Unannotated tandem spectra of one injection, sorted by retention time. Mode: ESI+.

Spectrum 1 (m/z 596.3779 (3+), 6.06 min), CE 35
173.464 -> 100
579.481 -> 68
177.112 -> 61
173.454 -> 54
221.138 -> 31
199.125 -> 29
587.911 -> 19
432.114 -> 18
347.745 -> 18
327.198 -> 17
389.359 -> 17

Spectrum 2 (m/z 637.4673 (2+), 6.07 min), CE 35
173.463 -> 100
133.085 -> 62
173.454 -> 31
177.112 -> 27
221.137 -> 22
1124.827 -> 17
543.338 -> 17
620.023 -> 16
1083.314 -> 15
845.102 -> 15
350.110 -> 14
297.943 -> 14
195.958 -> 13
117.090 -> 11
175.096 -> 11
150.897 -> 11
151.924 -> 11
134.089 -> 11
135.198 -> 10
114.360 -> 10
115.300 -> 9

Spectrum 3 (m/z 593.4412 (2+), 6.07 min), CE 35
173.456 -> 100
133.086 -> 47
173.465 -> 41
177.112 -> 21
761.035 -> 17
806.559 -> 16
525.312 -> 15
321.452 -> 14
842.094 -> 14
793.028 -> 13
207.638 -> 13
701.532 -> 13
635.425 -> 12
117.091 -> 12
236.709 -> 12
266.130 -> 11
124.756 -> 11
251.291 -> 11
281.281 -> 11
194.316 -> 10
197.942 -> 10
150.247 -> 10
153.572 -> 10
135.706 -> 10
149.119 -> 9
140.505 -> 9
121.750 -> 9
123.038 -> 8
115.297 -> 8

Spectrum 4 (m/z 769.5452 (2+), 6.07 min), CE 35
173.458 -> 100
133.085 -> 49
177.112 -> 27
769.544 -> 26
1382.180 -> 13
204.988 -> 12
221.138 -> 11
551.724 -> 10
176.418 -> 10
153.647 -> 9
169.913 -> 9
185.688 -> 9
185.251 -> 9
135.539 -> 8
136.430 -> 7

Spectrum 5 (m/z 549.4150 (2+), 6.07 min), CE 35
173.462 -> 100
133.085 -> 39
177.112 -> 24
173.453 -> 21
668.555 -> 10
246.058 -> 10
834.868 -> 10
979.459 -> 9
389.358 -> 8
399.522 -> 8
238.304 -> 8
178.407 -> 7
168.877 -> 7
173.643 -> 7
117.090 -> 7
149.780 -> 6
141.423 -> 6
110.070 -> 6
115.660 -> 5

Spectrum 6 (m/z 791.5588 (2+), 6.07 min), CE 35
173.462 -> 100
133.085 -> 53
177.111 -> 30
221.138 -> 20
173.453 -> 18
301.190 -> 14
370.816 -> 14
232.928 -> 13
145.698 -> 11
162.264 -> 10
142.369 -> 10
153.931 -> 10
144.063 -> 9
134.115 -> 8

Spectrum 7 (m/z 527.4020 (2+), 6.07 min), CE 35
133.085 -> 100
177.112 -> 55
384.235 -> 36
173.460 -> 34
635.384 -> 26
147.349 -> 23
327.202 -> 22
147.359 -> 21
945.025 -> 21
147.379 -> 20
147.368 -> 19
809.653 -> 19
864.276 -> 18
608.382 -> 18
616.077 -> 17
203.988 -> 15
289.362 -> 14
325.282 -> 14
217.661 -> 14
167.954 -> 14
178.172 -> 13
102.067 -> 13
147.329 -> 13
150.832 -> 13
162.735 -> 11
125.981 -> 11
103.893 -> 10
120.145 -> 10

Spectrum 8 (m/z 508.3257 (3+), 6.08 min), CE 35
133.086 -> 100
173.455 -> 96
173.465 -> 78
491.429 -> 74
177.111 -> 71
221.137 -> 36
239.148 -> 25
243.151 -> 21
459.510 -> 17
1209.997 -> 16
226.248 -> 16
155.599 -> 15
217.710 -> 15
264.685 -> 15
234.673 -> 15
335.282 -> 15
257.102 -> 14
262.348 -> 14
199.124 -> 13
241.367 -> 13
149.125 -> 12
161.851 -> 12
130.219 -> 11

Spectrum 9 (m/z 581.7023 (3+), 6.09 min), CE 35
173.456 -> 100
173.466 -> 40
177.112 -> 37
221.138 -> 29
537.534 -> 24
1728.798 -> 16
199.125 -> 14
1406.280 -> 13
1476.455 -> 13
756.815 -> 13
1404.608 -> 13
491.886 -> 12
313.910 -> 12
381.505 -> 12
467.808 -> 12
281.745 -> 10
277.568 -> 9

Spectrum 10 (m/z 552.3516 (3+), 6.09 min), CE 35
173.458 -> 100
535.456 -> 43
177.112 -> 29
221.138 -> 21
199.125 -> 15
1463.738 -> 11
1381.631 -> 10
421.915 -> 10
1188.018 -> 10
283.174 -> 9
1611.866 -> 9
565.906 -> 8
188.704 -> 8
163.927 -> 8
237.552 -> 8
151.096 -> 8
220.842 -> 7
229.651 -> 7
141.725 -> 7
142.309 -> 7
152.093 -> 7
137.627 -> 7
164.835 -> 7

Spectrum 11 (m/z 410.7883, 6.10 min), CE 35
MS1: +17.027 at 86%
230.909 -> 100
246.122 -> 91
201.209 -> 90
108.026 -> 81

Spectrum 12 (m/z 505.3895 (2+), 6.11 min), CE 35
133.086 -> 100
177.112 -> 61
362.222 -> 47
221.138 -> 33
199.125 -> 23
503.306 -> 22
591.357 -> 20
547.332 -> 17
173.457 -> 17
362.724 -> 16
155.099 -> 11
459.281 -> 11
117.091 -> 10
652.411 -> 10
608.385 -> 9
635.387 -> 9
341.342 -> 8
102.067 -> 8
265.165 -> 8
696.435 -> 8
488.364 -> 7
283.175 -> 7
860.664 -> 7
309.190 -> 7
816.640 -> 7
243.151 -> 6
564.359 -> 6
679.412 -> 6
124.080 -> 6
397.243 -> 6
370.735 -> 6
548.335 -> 6
496.878 -> 6
415.256 -> 5
740.462 -> 5
636.386 -> 5

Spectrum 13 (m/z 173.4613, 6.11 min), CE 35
90.900 -> 100
72.013 -> 86
62.961 -> 75
61.953 -> 74
164.814 -> 73
65.885 -> 73

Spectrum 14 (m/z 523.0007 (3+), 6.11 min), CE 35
173.461 -> 100
133.085 -> 84
177.112 -> 40
221.138 -> 36
199.124 -> 10
283.175 -> 10
239.148 -> 9
322.266 -> 9
679.414 -> 8
146.094 -> 8
820.088 -> 7
409.693 -> 7
433.335 -> 7
168.107 -> 7
395.365 -> 7
248.422 -> 6
149.457 -> 6
141.317 -> 5

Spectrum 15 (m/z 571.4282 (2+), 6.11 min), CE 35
133.086 -> 100
177.112 -> 43
221.138 -> 30
563.417 -> 18
199.125 -> 14
437.275 -> 14
134.089 -> 14
949.722 -> 14
861.666 -> 11
741.468 -> 11
341.342 -> 11
653.414 -> 10
905.696 -> 10
117.090 -> 10
563.919 -> 10
353.216 -> 9
428.761 -> 9
221.640 -> 9
385.369 -> 9
993.750 -> 9
342.345 -> 9
155.099 -> 9
679.410 -> 8
697.439 -> 8
173.457 -> 8
592.363 -> 7
680.413 -> 7
199.627 -> 7
283.175 -> 7
178.114 -> 6
327.200 -> 6
428.261 -> 6
243.150 -> 6
243.653 -> 6
554.903 -> 6
591.358 -> 6

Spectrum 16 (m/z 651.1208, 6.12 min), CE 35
89.059 -> 100
133.085 -> 35
89.062 -> 20
395.955 -> 20
476.358 -> 19
115.076 -> 17

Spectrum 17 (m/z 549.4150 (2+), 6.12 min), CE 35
173.459 -> 100
133.085 -> 83
221.138 -> 42
177.112 -> 40
540.902 -> 16
702.383 -> 13
860.666 -> 13
652.410 -> 13
840.127 -> 12
437.660 -> 12
539.705 -> 12
199.125 -> 12
624.935 -> 12
346.654 -> 12
205.010 -> 11
374.404 -> 10
197.779 -> 10
206.938 -> 10
140.823 -> 10
143.409 -> 9
130.219 -> 9
143.014 -> 8
127.957 -> 8
112.295 -> 8
112.632 -> 8

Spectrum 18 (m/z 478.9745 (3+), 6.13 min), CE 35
173.459 -> 100
133.086 -> 51
177.112 -> 30
221.138 -> 25
1123.658 -> 15
199.125 -> 14
1222.800 -> 14
1229.947 -> 14
510.862 -> 13
217.447 -> 13
596.678 -> 13
808.908 -> 13
1334.457 -> 13
353.087 -> 13
192.467 -> 12
310.609 -> 12
282.683 -> 11
545.701 -> 11
250.378 -> 11
210.251 -> 11
168.319 -> 10
160.581 -> 10
133.470 -> 9
166.039 -> 9
159.766 -> 9

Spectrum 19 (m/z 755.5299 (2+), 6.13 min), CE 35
173.462 -> 100
133.085 -> 45
177.111 -> 22
1310.763 -> 8
288.776 -> 7
141.218 -> 7
335.979 -> 7
190.796 -> 6
136.512 -> 6
150.608 -> 6
128.977 -> 6

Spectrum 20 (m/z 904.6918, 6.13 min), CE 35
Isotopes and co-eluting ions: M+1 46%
265.152 -> 100
227.892 -> 100
731.822 -> 99
133.086 -> 97
444.279 -> 94
177.112 -> 92
419.515 -> 91
403.319 -> 85
406.168 -> 83
262.926 -> 82
97.101 -> 54
117.129 -> 50
114.074 -> 49
104.900 -> 48

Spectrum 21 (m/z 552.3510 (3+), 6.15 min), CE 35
173.464 -> 100
535.457 -> 92
173.454 -> 55
177.112 -> 52
221.137 -> 32
283.174 -> 23
1307.981 -> 21
397.242 -> 19
363.241 -> 18
199.124 -> 18
582.871 -> 18
309.189 -> 17
184.581 -> 17
355.775 -> 17
317.932 -> 15
317.079 -> 15
318.084 -> 15
197.029 -> 14
311.510 -> 13
180.411 -> 13

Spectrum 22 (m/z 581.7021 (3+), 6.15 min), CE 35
173.463 -> 100
177.112 -> 46
173.454 -> 26
221.139 -> 25
293.439 -> 20
733.885 -> 19
237.006 -> 18
1117.332 -> 18
868.665 -> 17
239.844 -> 16
739.459 -> 16
426.990 -> 16
337.512 -> 16
494.438 -> 16
392.066 -> 15
197.002 -> 15
265.276 -> 14
154.162 -> 14
223.193 -> 13

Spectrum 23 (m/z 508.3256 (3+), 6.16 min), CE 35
133.085 -> 100
491.430 -> 69
177.112 -> 53
173.464 -> 38
173.454 -> 33
221.138 -> 21
635.386 -> 19
283.174 -> 14
1024.885 -> 10
801.856 -> 9
353.218 -> 9
239.149 -> 9
538.714 -> 9
327.198 -> 9
802.865 -> 8
225.955 -> 8
146.093 -> 8
315.129 -> 8
318.713 -> 8
315.108 -> 8
307.225 -> 8
147.578 -> 7
150.292 -> 6
132.215 -> 6
147.586 -> 6

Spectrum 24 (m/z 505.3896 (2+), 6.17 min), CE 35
133.086 -> 100
177.112 -> 43
173.456 -> 41
221.138 -> 38
362.222 -> 35
173.465 -> 25
635.386 -> 17
199.125 -> 16
547.331 -> 13
341.341 -> 12
243.151 -> 11
459.281 -> 11
564.355 -> 10
102.067 -> 10
503.305 -> 10
860.663 -> 10
371.225 -> 8
155.099 -> 8
283.175 -> 7
117.090 -> 7
265.163 -> 7
697.517 -> 7
362.725 -> 7
234.391 -> 6
131.070 -> 6
145.211 -> 6
231.226 -> 6
137.254 -> 6
130.502 -> 5
121.224 -> 5
108.458 -> 4
103.745 -> 4
100.943 -> 4
107.328 -> 4
107.080 -> 4

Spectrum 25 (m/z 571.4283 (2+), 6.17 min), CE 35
133.086 -> 100
177.112 -> 45
173.464 -> 37
221.138 -> 23
173.454 -> 23
563.416 -> 18
428.763 -> 18
680.412 -> 16
309.191 -> 15
199.125 -> 14
117.091 -> 12
341.341 -> 12
134.089 -> 12
636.385 -> 11
221.639 -> 11
696.436 -> 9
635.384 -> 9
199.627 -> 8
155.099 -> 8
905.697 -> 8
350.816 -> 8
361.401 -> 7
274.195 -> 7
159.514 -> 7
417.219 -> 7
215.954 -> 6
337.065 -> 6
166.543 -> 6
183.215 -> 6
352.060 -> 6
166.615 -> 6
176.612 -> 6
192.590 -> 5
113.223 -> 5
124.012 -> 5
118.555 -> 4

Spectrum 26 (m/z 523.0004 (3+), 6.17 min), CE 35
133.085 -> 100
173.455 -> 61
177.112 -> 47
221.138 -> 41
173.465 -> 40
199.125 -> 23
265.164 -> 15
1099.469 -> 13
780.861 -> 13
801.062 -> 13
251.663 -> 13
732.087 -> 13
618.129 -> 12
315.430 -> 11
602.291 -> 11
600.406 -> 11
238.426 -> 11
151.395 -> 11
283.175 -> 10
327.348 -> 10
199.170 -> 10
155.326 -> 10
192.153 -> 9

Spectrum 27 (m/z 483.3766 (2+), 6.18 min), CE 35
133.086 -> 100
283.174 -> 60
177.112 -> 58
173.460 -> 53
147.360 -> 39
147.349 -> 33
147.369 -> 31
147.339 -> 27
893.500 -> 26
340.711 -> 26
307.840 -> 25
287.216 -> 24
435.729 -> 23
147.380 -> 23
368.141 -> 23
181.347 -> 22
341.399 -> 22
260.747 -> 21
237.789 -> 21
150.652 -> 21
157.649 -> 20
120.719 -> 19
132.947 -> 17
99.029 -> 15
103.409 -> 14
99.862 -> 14

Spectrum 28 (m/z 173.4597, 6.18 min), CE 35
173.460 -> 100
70.187 -> 8
119.359 -> 8
78.426 -> 7
57.827 -> 7
75.750 -> 7
105.242 -> 6

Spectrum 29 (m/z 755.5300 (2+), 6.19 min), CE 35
173.461 -> 100
133.085 -> 64
177.112 -> 24
389.958 -> 11
1004.683 -> 11
583.709 -> 11
265.164 -> 11
288.488 -> 10
134.089 -> 10
599.460 -> 10
339.879 -> 10
946.721 -> 10
272.936 -> 10
461.700 -> 9
199.125 -> 9
221.139 -> 9
442.556 -> 9
173.377 -> 9
149.792 -> 8
285.468 -> 8
168.298 -> 8
132.542 -> 7

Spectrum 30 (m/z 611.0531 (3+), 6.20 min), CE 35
173.455 -> 100
173.465 -> 87
566.569 -> 58
199.125 -> 40
570.713 -> 40
311.314 -> 29
1147.026 -> 22
1250.583 -> 22
282.277 -> 21
1430.174 -> 21
357.387 -> 21
934.775 -> 21
257.367 -> 20
161.002 -> 20
177.112 -> 19
221.138 -> 17
282.607 -> 16
172.950 -> 16
168.555 -> 15
151.820 -> 15
153.319 -> 13

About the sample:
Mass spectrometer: Obitrap ID-X Tribrid
Study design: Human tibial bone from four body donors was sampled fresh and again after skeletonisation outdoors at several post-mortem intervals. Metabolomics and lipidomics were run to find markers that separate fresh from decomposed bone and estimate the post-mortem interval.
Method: HILIC, positive ESI, metabolomics
Run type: blank
Data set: The “ForensOMICS” approach to forensic post-mortem interval estimation: combining metabolomics, lipidomics and proteomics for the analysis human skeletal remains
